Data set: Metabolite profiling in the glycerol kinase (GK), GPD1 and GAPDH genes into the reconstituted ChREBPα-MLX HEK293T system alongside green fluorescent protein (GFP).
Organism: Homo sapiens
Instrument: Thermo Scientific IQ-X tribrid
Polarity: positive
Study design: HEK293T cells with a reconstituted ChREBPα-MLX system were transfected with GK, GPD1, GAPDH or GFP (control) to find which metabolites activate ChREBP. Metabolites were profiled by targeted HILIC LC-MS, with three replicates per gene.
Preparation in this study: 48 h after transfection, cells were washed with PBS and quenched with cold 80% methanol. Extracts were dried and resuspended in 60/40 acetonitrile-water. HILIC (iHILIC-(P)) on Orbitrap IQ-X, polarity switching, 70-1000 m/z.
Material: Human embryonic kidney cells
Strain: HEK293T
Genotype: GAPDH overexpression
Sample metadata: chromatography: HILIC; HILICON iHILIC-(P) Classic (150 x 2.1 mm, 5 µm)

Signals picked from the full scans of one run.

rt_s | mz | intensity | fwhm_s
169 | 83.060 | 3.6e5 | 44
169 | 170.070 | 2.0e5 | 11
169 | 269.161 | 9.7e4 | 12
169 | 366.214 | 8.0e4 | 11
169 | 274.202 | 7.8e4 | 11
169 | 186.076 | 5.6e4 | 25
169 | 302.150 | 5.5e4 | 12
170 | 134.060 | 2.4e5 | 11
170 | 196.078 | 2.4e5 | 11
170 | 337.140 | 1.5e5 | 8
170 | 260.161 | 1.3e5 | 17
170 | 134.081 | 9.8e4 | 12
170 | 170.102 | 7.4e4 | 9
170 | 184.061 | 5.4e4 | 14
170 | 116.034 | 4.2e4 | 57
172 | 396.182 | 5.6e5 | 9
172 | 220.131 | 4.5e5 | 17
172 | 220.128 | 3.7e5 | 15
172 | 123.055 | 3.7e5 | 6
172 | 346.145 | 3.4e5 | 8
172 | 247.167 | 2.9e5 | 17
172 | 208.170 | 1.6e5 | 180
172 | 286.176 | 1.4e5 | 14
172 | 274.055 | 1.3e5 | 11
172 | 470.214 | 1.1e5 | 14
172 | 203.111 | 9.4e4 | 58
172 | 170.667 | 8.6e4 | 8
172 | 169.498 | 8.4e4 | 8
172 | 252.109 | 7.9e4 | 11
172 | 272.186 | 7.7e4 | 15
172 | 277.101 | 7.1e4 | 11
172 | 438.380 | 6.2e4 | 23
172 | 195.081 | 6.0e4 | 9
172 | 332.243 | 5.9e4 | 14
172 | 290.241 | 5.7e4 | 26
172 | 468.201 | 5.7e4 | 17
172 | 361.178 | 5.6e4 | 8
172 | 193.098 | 5.5e4 | 11
172 | 106.086 | 5.3e4 | 11
172 | 186.124 | 4.2e4 | 14
